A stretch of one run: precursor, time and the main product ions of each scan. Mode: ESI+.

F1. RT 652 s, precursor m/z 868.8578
(581.5408 999), (580.5378 928), (579.5346 314)

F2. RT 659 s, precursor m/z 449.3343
(432.3076 86), (389.1272 24), (386.3563 49), (368.3359 72), (348.1880 46), (328.9668 45), (279.1405 41), (260.1711 20), (102.1367 44), (102.1277 79), (89.1179 53), (88.1157 104), (59.0643 999)

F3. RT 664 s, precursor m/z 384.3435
(384.3397 999), (367.3420 61), (367.2741 141), (283.1674 36), (193.0853 62), (162.1336 49), (161.1351 46), (149.1354 34), (130.1570 39), (116.1416 61), (102.1265 192), (93.0737 33), (88.1141 543), (74.0996 37)

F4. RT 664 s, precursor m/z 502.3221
(502.3196 999), (485.3661 9), (467.3737 25), (439.3852 32), (369.3595 22), (341.2584 29), (88.1129 371), (74.1003 10)

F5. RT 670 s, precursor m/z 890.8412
(890.8478 999), (873.8296 113), (645.6166 64), (619.6014 65), (617.5848 377), (605.5501 28), (603.5336 77), (593.5864 359), (591.5689 536), (589.5544 112), (577.5148 21), (575.5015 58), (563.5306 14), (547.4756 12)

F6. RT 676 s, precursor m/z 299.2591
(299.2608 232), (282.2740 110), (282.2536 169), (282.1688 272), (243.0627 520), (187.0007 999), (153.0061 111), (130.9373 670), (114.0503 131), (97.1010 121), (96.9503 105), (88.1150 202), (59.0664 86), (57.0756 118)

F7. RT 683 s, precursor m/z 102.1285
(102.1284 999), (74.0991 371), (72.0833 108), (60.0844 205), (60.0481 440), (58.0690 537), (57.0738 19)

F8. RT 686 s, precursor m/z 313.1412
(313.1427 611), (296.2280 155), (296.1905 58), (295.2241 58), (278.2169 52), (269.0350 64), (239.0702 51), (226.9873 29), (212.1289 34), (205.0852 342), (149.0230 999), (105.0286 36), (91.0554 697), (88.1133 41)

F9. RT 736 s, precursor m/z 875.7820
(875.7866 999), (858.9028 6), (858.7613 33), (604.5364 15), (603.5371 6), (602.5212 148), (601.5167 64), (578.5229 118), (577.5173 61), (576.5071 139), (575.5027 69)

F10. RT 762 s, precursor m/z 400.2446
(400.2490 615), (383.2787 107), (383.2329 32), (383.1604 20), (382.3139 24), (339.9647 35), (315.1885 26), (271.1552 72), (132.1389 25), (102.1291 43), (88.1137 999), (74.0988 32)

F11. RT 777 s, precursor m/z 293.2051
(293.2094 999), (276.1560 17), (275.2011 59), (258.1415 17), (247.2149 17), (237.1124 45), (233.0728 39), (233.0464 38), (210.1615 31), (210.1241 17), (172.9883 99), (149.0243 23), (102.1289 429), (88.1132 145)

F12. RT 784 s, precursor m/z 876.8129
(859.7728 41), (603.5328 602), (602.5258 40), (579.5280 74), (578.5218 34), (577.5164 999), (576.5068 41), (575.5040 57)

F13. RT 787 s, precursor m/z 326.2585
(309.2762 74), (309.2182 999), (309.1701 56), (291.2676 50), (291.2256 50), (291.1963 237), (273.1845 80), (265.9917 159), (265.9542 68), (183.1042 58), (175.1357 49), (102.1292 53), (88.1135 932), (59.0528 80)

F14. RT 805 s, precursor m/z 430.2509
(430.2536 999), (413.3636 65), (413.3427 31), (413.3034 48), (413.2557 30), (413.2315 28), (395.3146 75), (384.3326 86), (344.9796 57), (166.0952 48), (165.0898 84), (132.1375 30), (102.1284 153), (88.1134 628)

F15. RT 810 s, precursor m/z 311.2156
(294.2065 999), (294.1752 205), (293.2123 513), (277.1803 229), (276.1967 259), (275.2008 219), (251.0137 85), (247.2130 75), (238.1452 86), (221.1160 486), (220.1325 82), (195.1752 134), (175.1119 83), (88.1132 105)

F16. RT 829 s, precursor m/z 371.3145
(371.3114 999), (354.3720 106), (354.3381 60), (354.2531 90), (268.2632 74), (259.1904 83), (147.0665 62), (129.0552 192), (116.1453 47), (111.0454 85), (102.1296 138), (101.0619 50), (88.1137 288), (59.0642 249)

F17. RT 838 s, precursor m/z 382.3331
(365.3525 63), (365.2991 76), (365.2741 28), (365.2366 70), (347.2950 98), (329.2411 31), (323.2278 35), (322.1939 25), (322.0445 33), (132.1386 29), (116.1448 72), (102.1288 131), (102.0936 56), (88.1135 999)

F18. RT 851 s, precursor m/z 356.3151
(356.3152 694), (339.3297 90), (339.2868 49), (339.2501 58), (339.2028 124), (297.1516 39), (260.9343 36), (253.1441 50), (249.1832 78), (227.1253 125), (161.0971 43), (102.1287 205), (88.1137 999), (74.0992 34)

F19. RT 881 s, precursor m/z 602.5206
(602.5179 999), (525.2148 13), (212.1152 17), (88.1134 404)

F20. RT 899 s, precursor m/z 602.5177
(602.5173 999), (542.9263 11), (212.1159 12), (88.1135 386), (88.0773 9)

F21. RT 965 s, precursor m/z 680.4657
(663.4522 999), (607.3898 288), (551.3281 195), (495.2651 139), (439.1994 25)

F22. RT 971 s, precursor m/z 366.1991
(366.1987 342), (331.2549 39), (279.0931 999), (201.0455 96), (88.1135 579)

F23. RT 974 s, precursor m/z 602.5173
(602.5151 999), (212.1180 15), (88.1136 457)

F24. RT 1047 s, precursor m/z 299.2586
(282.2775 87), (282.1703 61), (281.2477 139), (263.2367 66), (243.0630 415), (238.9405 76), (217.0826 52), (187.0008 999), (180.9793 53), (156.1012 63), (153.0126 60), (130.9384 737), (96.9509 110), (88.1136 88)

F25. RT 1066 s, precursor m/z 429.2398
(429.2410 999), (385.0114 20), (383.3297 149), (369.0048 16), (346.9948 15), (341.0172 24), (309.1729 25), (221.0105 15), (165.0911 42), (132.1360 14), (102.1283 22), (89.1164 16), (88.1134 65), (59.0644 20)

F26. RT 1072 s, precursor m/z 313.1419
(313.1434 554), (296.2245 114), (296.1734 34), (295.2083 28), (278.2205 108), (242.1992 32), (239.0678 57), (229.1647 31), (205.0854 282), (149.0235 999), (91.0551 714), (88.1137 37), (59.0651 55), (57.0752 22)

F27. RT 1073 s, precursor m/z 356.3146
(356.3109 812), (339.3251 139), (339.2847 97), (339.2495 101), (339.2218 84), (339.1994 75), (339.1719 86), (321.2740 82), (253.1457 112), (249.1828 79), (227.1291 305), (102.1286 135), (88.1135 999), (59.0627 121)

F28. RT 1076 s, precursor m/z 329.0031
(329.0059 999), (312.2246 272), (312.1575 124), (294.2162 185), (284.9931 80), (276.2062 75), (268.9757 74), (252.9970 446), (250.9993 249), (176.9899 216), (174.9919 417), (98.9854 888), (88.1144 183), (59.0650 205)

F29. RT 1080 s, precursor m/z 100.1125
(100.1138 999), (83.0874 818), (72.0841 24), (59.0649 50), (58.0702 42), (55.0581 867)

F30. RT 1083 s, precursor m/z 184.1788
(161.0688 40), (143.0547 457), (143.0191 144), (142.1016 112), (142.0579 50), (142.0319 75), (127.0823 35), (124.0244 613), (123.0821 35), (111.0051 88), (101.1088 425), (101.0101 662), (84.0821 197), (82.9988 999)

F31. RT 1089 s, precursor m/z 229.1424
(212.0951 462), (211.1683 341), (211.1402 369), (188.0012 383), (187.1447 999), (187.1001 487), (176.1466 362), (171.1135 432), (169.0907 603), (151.0724 500), (146.9218 385), (129.0545 440), (123.0818 373), (59.0626 483)

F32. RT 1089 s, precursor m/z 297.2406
(297.2395 999), (281.0503 174), (280.1862 144), (280.1626 171), (279.2330 598), (261.2253 167), (260.9617 127), (237.0075 169), (214.9514 169), (210.1592 229), (196.1430 100), (150.0242 170), (149.0228 118), (59.0632 145)

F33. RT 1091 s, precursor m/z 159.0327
(159.0328 80), (141.0904 117), (98.9764 999), (97.0657 73), (71.9542 48), (56.9671 35), (54.9890 128)

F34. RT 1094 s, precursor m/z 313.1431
(313.1433 568), (296.2278 195), (295.2205 75), (278.2165 62), (278.1389 27), (277.2169 25), (239.0695 58), (212.1302 48), (205.0851 374), (170.1191 31), (149.0228 999), (121.0289 23), (91.0559 776), (59.0642 108)

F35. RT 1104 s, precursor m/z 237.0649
(219.1304 38), (219.0921 77), (219.0529 299), (219.0176 45), (201.1637 25), (195.1045 40), (177.1002 26), (177.0058 38), (159.0727 41), (159.0336 430), (158.9963 808), (98.9760 999), (88.1139 45), (54.9897 31)

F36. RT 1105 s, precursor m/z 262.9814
(262.9815 962), (246.1066 64), (203.1120 713), (203.0757 766), (162.0074 111), (161.0657 89), (161.0282 110), (143.0548 999), (143.0179 626), (132.1395 421), (104.9938 375), (101.0102 778), (86.0993 119), (82.9995 464)

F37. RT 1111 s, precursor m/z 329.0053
(329.0061 999), (312.2234 147), (312.1852 50), (294.2138 122), (276.2054 39), (269.1205 52), (269.0754 52), (252.9972 366), (250.9985 190), (176.9881 208), (174.9926 353), (98.9852 733), (88.1131 69), (59.0645 109)

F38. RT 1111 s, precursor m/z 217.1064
(217.1045 999), (200.1249 54), (200.0964 55), (199.1007 31), (182.0886 35), (176.0202 54), (159.0196 26), (158.0128 256), (157.0172 160), (155.0652 29), (98.9766 440), (97.9948 28), (59.0643 131), (54.9919 38)

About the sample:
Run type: pooled QC
Title: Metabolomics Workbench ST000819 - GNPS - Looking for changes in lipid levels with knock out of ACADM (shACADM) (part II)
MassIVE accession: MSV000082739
